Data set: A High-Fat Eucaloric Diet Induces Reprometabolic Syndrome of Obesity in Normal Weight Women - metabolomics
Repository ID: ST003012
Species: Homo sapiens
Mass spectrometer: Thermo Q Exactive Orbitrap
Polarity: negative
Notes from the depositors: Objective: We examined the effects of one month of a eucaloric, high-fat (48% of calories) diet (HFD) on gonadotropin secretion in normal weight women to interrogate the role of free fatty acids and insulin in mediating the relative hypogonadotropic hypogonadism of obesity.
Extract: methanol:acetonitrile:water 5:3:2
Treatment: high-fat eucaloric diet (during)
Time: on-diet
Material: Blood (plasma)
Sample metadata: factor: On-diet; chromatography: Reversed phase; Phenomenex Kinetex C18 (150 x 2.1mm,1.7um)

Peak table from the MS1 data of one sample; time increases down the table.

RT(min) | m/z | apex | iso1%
1.27 | 189.002 | 1.0e5 | -
1.27 | 237.007 | 2.2e4 | -
1.27 | 188.006 | 1.4e4 | -
1.27 | 210.921 | 1.1e4 | -
1.27 | 211.919 | 9.5e3 | -
1.27 | 107.049 | 3.3e4 | -
1.27 | 235.973 | 1.1e4 | -
1.28 | 128.009 | 1.2e4 | -
1.28 | 120.029 | 1.0e4 | -
1.32 | 257.925 | 2.9e4 | -
1.32 | 161.913 | 2.1e4 | -
1.32 | 147.040 | 9.9e3 | -
1.34 | 166.025 | 1.2e4 | -
1.34 | 86.006 | 1.1e4 | -
1.35 | 185.118 | 1.1e4 | -
1.36 | 115.002 | 1.6e4 | -
1.36 | 85.003 | 4.0e5 | -
1.36 | 118.926 | 1.8e5 | -
1.36 | 152.938 | 5.9e4 | -
1.36 | 138.909 | 5.6e4 | -
1.36 | 118.941 | 3.4e4 | -
1.36 | 116.961 | 2.6e4 | -
1.36 | 84.021 | 1.9e4 | -
1.36 | 142.989 | 1.3e4 | -
1.36 | 87.027 | 1.3e4 | -
1.36 | 85.998 | 1.3e4 | -
1.36 | 83.026 | 1.3e4 | -
1.36 | 200.910 | 1.3e4 | -
1.36 | 131.035 | 1.2e4 | -
1.36 | 139.943 | 1.2e4 | -
1.36 | 117.932 | 1.2e4 | -
1.36 | 149.060 | 1.2e4 | -
1.36 | 350.861 | 1.1e4 | -
1.36 | 147.030 | 1.0e4 | -
1.36 | 116.979 | 9.8e3 | -
1.37 | 240.945 | 1.5e5 | -
1.37 | 156.954 | 1.4e5 | -
1.37 | 176.983 | 1.4e5 | -
1.37 | 194.939 | 1.3e5 | -
1.37 | 272.883 | 1.0e5 | -
1.37 | 156.920 | 9.5e4 | -
1.37 | 178.902 | 6.0e4 | -
1.37 | 254.961 | 5.8e4 | -
1.37 | 178.962 | 4.9e4 | -
1.37 | 116.924 | 4.3e4 | -
1.37 | 198.965 | 4.1e4 | -
1.37 | 200.944 | 3.8e4 | -
1.37 | 300.912 | 3.1e4 | -
1.37 | 234.932 | 2.4e4 | -
1.37 | 256.846 | 2.3e4 | -
1.37 | 254.907 | 2.1e4 | -
1.37 | 273.883 | 2.1e4 | -
1.37 | 136.969 | 2.0e4 | -
1.37 | 174.920 | 2.0e4 | -
1.37 | 230.916 | 1.9e4 | -
1.37 | 242.942 | 1.6e4 | -
1.37 | 314.928 | 1.5e4 | -
1.37 | 241.945 | 1.4e4 | -
1.37 | 234.898 | 1.4e4 | -
1.37 | 157.920 | 1.4e4 | -
1.37 | 236.912 | 1.2e4 | -
1.37 | 195.939 | 1.1e4 | -
1.37 | 96.044 | 1.0e4 | -
1.37 | 214.939 | 9.9e3 | -
1.37 | 216.888 | 9.6e3 | -
1.38 | 276.943 | 1.2e4 | -
1.39 | 162.959 | 1.8e5 | -
1.39 | 228.932 | 9.2e4 | -
1.39 | 188.939 | 7.6e4 | -
1.39 | 262.928 | 3.2e4 | -
1.39 | 122.966 | 2.7e4 | -
1.39 | 166.957 | 2.4e4 | -
1.39 | 246.898 | 1.4e4 | -
1.39 | 76.957 | 1.1e4 | -
1.39 | 184.949 | 1.9e5 | -
1.39 | 100.984 | 1.2e5 | -
1.39 | 204.970 | 5.3e4 | -
1.39 | 180.925 | 3.3e4 | -
1.39 | 222.927 | 3.1e4 | -
1.39 | 144.974 | 3.0e4 | -
1.39 | 182.988 | 2.9e4 | -
1.39 | 294.904 | 2.9e4 | -
1.39 | 244.875 | 2.7e4 | -
1.39 | 270.943 | 2.2e4 | -
1.39 | 230.947 | 2.0e4 | -
1.39 | 112.978 | 1.9e4 | -
1.39 | 118.950 | 1.3e4 | -
1.39 | 322.949 | 1.1e4 | -
1.40 | 190.954 | 3.2e5 | -
1.40 | 206.897 | 1.1e5 | -
1.40 | 256.927 | 1.0e5 | -
1.40 | 150.961 | 5.5e4 | -
1.40 | 163.967 | 4.8e4 | -
1.40 | 296.920 | 4.4e4 | -
1.40 | 168.972 | 4.0e4 | -
1.40 | 272.958 | 3.8e4 | -
1.40 | 308.933 | 2.9e4 | -
1.40 | 224.942 | 2.8e4 | -
1.40 | 164.956 | 2.6e4 | -
1.40 | 186.929 | 2.2e4 | -
1.40 | 207.898 | 1.3e4 | -
1.40 | 248.914 | 1.3e4 | -
1.40 | 185.949 | 1.0e4 | -
1.41 | 258.943 | 2.5e5 | -
1.41 | 324.915 | 1.0e5 | -
1.41 | 252.938 | 4.8e4 | -
1.41 | 246.891 | 3.1e4 | -
1.41 | 330.915 | 2.7e4 | -
1.41 | 364.907 | 2.7e4 | -
1.41 | 276.909 | 2.7e4 | -
1.41 | 320.925 | 2.5e4 | -
1.41 | 338.930 | 2.2e4 | -
1.41 | 376.920 | 1.8e4 | -
1.41 | 406.917 | 1.7e4 | -
1.41 | 368.901 | 1.7e4 | -
1.41 | 124.982 | 1.4e4 | -
1.42 | 326.930 | 1.9e5 | -
1.42 | 232.965 | 1.3e5 | -
1.42 | 230.955 | 1.2e5 | -
1.42 | 392.902 | 6.7e4 | -
1.42 | 274.886 | 6.3e4 | -
1.42 | 340.946 | 4.7e4 | -
1.42 | 460.890 | 4.3e4 | -
1.42 | 244.971 | 3.7e4 | -
1.42 | 208.921 | 3.3e4 | -
1.42 | 398.903 | 2.7e4 | -
1.42 | 278.924 | 2.7e4 | -
1.42 | 500.882 | 2.2e4 | -
1.42 | 254.927 | 1.6e4 | -
1.42 | 158.006 | 1.6e4 | -
1.42 | 127.075 | 1.2e4 | -
1.42 | 102.955 | 1.7e5 | -
1.42 | 300.953 | 1.3e5 | -
1.42 | 394.918 | 1.3e5 | -
1.42 | 128.979 | 1.1e5 | -
1.42 | 104.952 | 5.4e4 | -
1.42 | 157.011 | 3.4e4 | -
1.42 | 252.903 | 2.4e4 | -
1.42 | 116.971 | 2.2e4 | -
1.42 | 93.990 | 2.0e4 | -
1.42 | 104.017 | 1.8e4 | -
1.42 | 542.893 | 1.7e4 | -
1.42 | 155.990 | 1.4e4 | -
1.42 | 131.035 | 1.4e4 | -
1.42 | 210.936 | 1.2e4 | -
1.43 | 422.913 | 3.7e5 | 8
1.43 | 424.929 | 2.0e5 | -
1.43 | 234.981 | 2.0e5 | -
1.43 | 462.905 | 1.3e5 | -
1.43 | 184.915 | 1.1e5 | -
1.43 | 598.880 | 8.9e4 | -
1.43 | 528.877 | 6.2e4 | -
1.43 | 229.019 | 6.2e4 | -
1.43 | 342.873 | 4.7e4 | -
1.43 | 129.975 | 4.2e4 | -
1.43 | 408.933 | 4.0e4 | -
1.43 | 476.921 | 3.8e4 | -
1.43 | 238.932 | 3.7e4 | -
1.43 | 466.891 | 3.0e4 | -
1.43 | 306.919 | 3.0e4 | -
1.43 | 158.990 | 2.9e4 | -
1.43 | 199.069 | 2.6e4 | -
1.43 | 170.943 | 2.4e4 | -
1.43 | 410.861 | 2.4e4 | -
1.43 | 140.979 | 2.4e4 | -
1.43 | 610.880 | 2.2e4 | -
1.43 | 346.912 | 2.2e4 | -
1.43 | 320.891 | 2.2e4 | -
1.43 | 166.011 | 2.1e4 | -
1.43 | 574.883 | 1.8e4 | -
1.43 | 398.929 | 1.8e4 | -
1.43 | 636.857 | 1.8e4 | -
1.43 | 474.905 | 1.8e4 | -
1.43 | 374.907 | 1.6e4 | -
1.43 | 330.943 | 1.2e4 | -
1.44 | 302.969 | 3.4e5 | -
1.44 | 490.900 | 3.1e5 | 9
1.44 | 370.956 | 2.2e5 | -
1.44 | 368.941 | 1.7e5 | -
1.44 | 530.893 | 9.7e4 | -
1.44 | 492.917 | 7.4e4 | -
1.44 | 171.001 | 6.6e4 | -
1.44 | 596.865 | 6.2e4 | -
1.44 | 664.852 | 4.3e4 | -
1.44 | 298.943 | 3.5e4 | -
1.44 | 568.869 | 3.3e4 | -
1.44 | 732.840 | 2.9e4 | -
1.44 | 314.969 | 2.5e4 | -
1.44 | 366.931 | 2.4e4 | -
1.44 | 182.977 | 2.3e4 | -
1.44 | 534.878 | 2.0e4 | -
1.44 | 176.046 | 1.8e4 | -
1.44 | 116.053 | 1.7e4 | -
1.44 | 185.915 | 1.3e4 | -
1.44 | 138.018 | 1.1e4 | -
1.44 | 577.876 | 1.9e4 | -
1.45 | 544.908 | 4.5e4 | -
1.45 | 666.867 | 3.8e4 | -
1.45 | 680.883 | 3.0e4 | -
1.45 | 800.828 | 2.3e4 | -
1.45 | 543.882 | 2.1e4 | -
1.45 | 558.888 | 1.9e5 | 13
1.45 | 504.916 | 1.8e5 | -
1.45 | 436.928 | 1.4e5 | -
1.45 | 438.944 | 1.4e5 | -
1.45 | 626.875 | 1.2e5 | -
1.45 | 506.932 | 4.2e4 | -
1.45 | 814.844 | 3.0e4 | -
1.45 | 678.867 | 2.4e4 | -
1.45 | 584.883 | 2.3e4 | -
1.45 | 312.959 | 2.0e4 | -
1.45 | 234.924 | 1.8e4 | -
1.45 | 154.995 | 1.8e4 | -
1.45 | 868.813 | 1.3e4 | -
1.45 | 694.897 | 1.3e4 | -
1.46 | 452.923 | 2.9e5 | 10
1.46 | 588.898 | 9.1e4 | -
1.46 | 112.989 | 7.1e4 | -
1.46 | 762.851 | 5.1e4 | -
1.46 | 612.896 | 4.3e4 | -
1.46 | 438.886 | 2.7e4 | -
1.46 | 520.946 | 2.6e4 | -
1.46 | 599.888 | 2.5e4 | -
1.46 | 236.939 | 2.2e4 | -
1.46 | 734.853 | 2.1e4 | -
1.46 | 746.856 | 2.1e4 | -
1.46 | 738.891 | 1.8e4 | -
1.46 | 456.908 | 1.7e4 | -
1.47 | 466.939 | 4.0e5 | 9
1.47 | 520.910 | 1.6e5 | -
1.47 | 572.903 | 1.5e5 | -
1.47 | 602.914 | 1.5e5 | 16
1.47 | 384.972 | 1.4e5 | -
1.47 | 640.891 | 1.2e5 | 20
1.47 | 708.879 | 1.0e5 | -
1.47 | 694.863 | 8.2e4 | -
1.47 | 450.944 | 8.2e4 | -
1.47 | 654.907 | 7.9e4 | -
1.47 | 452.959 | 7.5e4 | -
1.47 | 382.956 | 7.4e4 | -
1.47 | 670.903 | 6.0e4 | -
1.47 | 776.867 | 5.9e4 | -
1.47 | 574.861 | 3.6e4 | -
1.47 | 656.887 | 3.5e4 | -
1.47 | 372.915 | 3.5e4 | -
1.47 | 506.874 | 3.4e4 | -
1.47 | 642.848 | 3.1e4 | -
1.47 | 588.877 | 3.1e4 | -
1.47 | 440.902 | 2.8e4 | -
1.47 | 565.896 | 2.6e4 | -
1.47 | 604.873 | 2.4e4 | -
1.47 | 448.934 | 2.3e4 | -
1.47 | 434.918 | 2.0e4 | -
1.47 | 686.874 | 1.9e4 | -
1.47 | 538.909 | 1.8e4 | -
1.47 | 606.897 | 1.8e4 | -
1.47 | 281.073 | 1.7e4 | -
1.47 | 534.926 | 2.4e5 | -
1.47 | 518.931 | 8.7e4 | -
1.47 | 722.894 | 6.1e4 | -
1.47 | 844.853 | 4.6e4 | -
1.47 | 724.851 | 3.0e4 | -
1.47 | 531.901 | 2.3e4 | -
1.47 | 748.869 | 2.1e4 | -
1.47 | 830.836 | 1.7e4 | -
1.47 | 317.988 | 1.5e4 | -
1.48 | 126.995 | 8.8e4 | -
1.48 | 126.993 | 3.2e4 | -
1.49 | 166.993 | 2.8e5 | -
1.49 | 316.984 | 2.1e5 | -
1.49 | 616.930 | 1.7e5 | -
1.49 | 398.987 | 1.1e5 | -
1.49 | 141.010 | 7.6e4 | -
1.49 | 532.947 | 7.6e4 | -
1.49 | 466.974 | 7.2e4 | -
1.49 | 684.919 | 6.2e4 | -
1.49 | 790.882 | 5.4e4 | -
1.49 | 668.922 | 5.1e4 | -
1.49 | 682.938 | 4.6e4 | -
1.49 | 804.898 | 4.3e4 | -
1.49 | 858.869 | 3.2e4 | -
1.49 | 535.930 | 2.9e4 | -
1.49 | 318.952 | 2.7e4 | -
1.49 | 752.907 | 2.7e4 | -
1.49 | 782.895 | 2.6e4 | -
1.49 | 656.863 | 2.4e4 | -
1.49 | 303.972 | 2.2e4 | -
1.49 | 516.921 | 2.2e4 | -
1.49 | 85.039 | 2.2e4 | -
1.49 | 806.856 | 2.1e4 | -
1.49 | 94.040 | 1.9e4 | -
1.49 | 792.839 | 1.7e4 | -
1.50 | 548.942 | 2.6e5 | 11
1.50 | 712.950 | 7.3e4 | -
1.50 | 600.934 | 6.3e4 | -
1.50 | 698.934 | 6.2e4 | -
1.50 | 736.910 | 4.7e4 | -
1.50 | 452.903 | 1.9e4 | -
1.50 | 586.919 | 7.7e4 | -
1.50 | 124.014 | 2.2e4 | -
1.51 | 562.957 | 2.8e5 | 15
1.51 | 630.945 | 1.9e5 | 15
1.51 | 726.965 | 7.3e4 | -
1.51 | 464.959 | 5.5e4 | -
1.51 | 614.950 | 4.5e4 | -
1.51 | 750.926 | 4.1e4 | -
1.51 | 396.972 | 4.1e4 | -
1.51 | 696.953 | 4.0e4 | -
1.51 | 659.980 | 3.4e4 | -
1.51 | 645.964 | 3.3e4 | -
1.51 | 766.922 | 3.1e4 | -
1.51 | 832.928 | 2.8e4 | -
1.51 | 700.891 | 2.6e4 | -
1.51 | 764.941 | 2.6e4 | -
1.51 | 872.884 | 2.5e4 | -
1.51 | 617.932 | 1.9e4 | -
1.51 | 900.916 | 1.8e4 | -
1.51 | 246.981 | 1.5e4 | -
1.51 | 546.963 | 4.5e4 | -
1.51 | 141.008 | 3.8e4 | -
1.51 | 780.936 | 2.9e4 | -
1.51 | 818.913 | 2.8e4 | -
1.51 | 428.988 | 2.5e4 | -
1.51 | 820.871 | 2.3e4 | -
1.51 | 769.011 | 2.1e4 | -
1.51 | 560.978 | 2.1e4 | -
1.51 | 462.950 | 1.9e4 | -
1.51 | 476.965 | 1.9e4 | -
1.52 | 181.009 | 2.2e5 | -
1.52 | 248.997 | 1.4e5 | -
1.52 | 263.980 | 1.3e5 | -
1.52 | 82.002 | 3.1e4 | -
1.52 | 113.071 | 2.3e4 | -
1.52 | 778.956 | 2.1e4 | -
1.52 | 394.962 | 1.3e4 | -
1.53 | 576.973 | 3.3e5 | 14
1.53 | 590.989 | 2.7e5 | 12
1.53 | 644.961 | 2.2e5 | -
1.53 | 605.005 | 2.0e5 | 18
1.53 | 658.977 | 1.9e5 | -
1.53 | 345.983 | 1.3e5 | 31
1.53 | 687.008 | 8.1e4 | 20
1.53 | 495.974 | 6.8e4 | 27
1.53 | 524.005 | 6.7e4 | 19
1.53 | 740.980 | 5.6e4 | -
1.53 | 754.996 | 5.0e4 | -
1.53 | 808.967 | 4.2e4 | -
1.53 | 822.983 | 3.2e4 | -
1.53 | 794.953 | 3.2e4 | -
1.53 | 443.003 | 2.2e4 | -
1.53 | 410.988 | 1.9e4 | -
1.53 | 620.023 | 1.8e4 | -
1.53 | 670.880 | 1.8e4 | -
1.53 | 886.899 | 1.8e4 | -
1.53 | 727.967 | 1.6e4 | -
1.53 | 185.017 | 1.6e4 | -
1.53 | 846.944 | 1.6e4 | -
1.53 | 713.951 | 1.1e4 | -
1.54 | 478.975 | 2.1e4 | -
1.54 | 738.868 | 1.9e4 | -
1.54 | 551.033 | 6.1e4 | -
1.54 | 701.023 | 3.3e4 | -
1.54 | 538.020 | 3.1e4 | -
1.54 | 495.007 | 2.8e4 | -
1.54 | 838.956 | 2.1e4 | -
1.56 | 142.011 | 2.7e4 | -
1.56 | 133.051 | 1.6e4 | -
1.56 | 469.029 | 1.7e5 | 17
1.56 | 756.954 | 5.1e4 | -
1.56 | 211.008 | 2.8e4 | -
1.56 | 649.010 | 2.0e4 | -
1.56 | 784.984 | 1.9e4 | -
1.56 | 116.053 | 1.4e4 | -
1.57 | 537.017 | 2.6e5 | -
1.57 | 606.963 | 2.4e5 | 18
1.57 | 578.931 | 2.3e5 | -
1.57 | 620.979 | 1.8e5 | 18
1.57 | 674.950 | 1.7e5 | 16
1.57 | 660.935 | 1.5e5 | -
1.57 | 552.991 | 1.5e5 | 21
1.57 | 672.992 | 1.4e5 | -
1.57 | 688.966 | 1.3e5 | 21
1.57 | 619.020 | 1.0e5 | -
1.57 | 485.003 | 9.0e4 | -
1.57 | 634.994 | 8.9e4 | -
1.57 | 427.986 | 8.2e4 | -
1.57 | 742.938 | 7.3e4 | -
1.57 | 704.940 | 7.3e4 | -
1.57 | 728.923 | 6.8e4 | -
1.57 | 714.908 | 6.5e4 | -
1.57 | 702.982 | 6.3e4 | -
1.57 | 770.969 | 5.4e4 | -
1.57 | 362.950 | 5.4e4 | -
1.57 | 457.976 | 5.1e4 | -
1.57 | 511.947 | 4.7e4 | -
1.57 | 730.881 | 4.0e4 | -
1.57 | 471.991 | 3.6e4 | -
1.57 | 716.997 | 3.6e4 | -
1.57 | 824.941 | 3.5e4 | -
1.57 | 526.958 | 3.3e4 | -
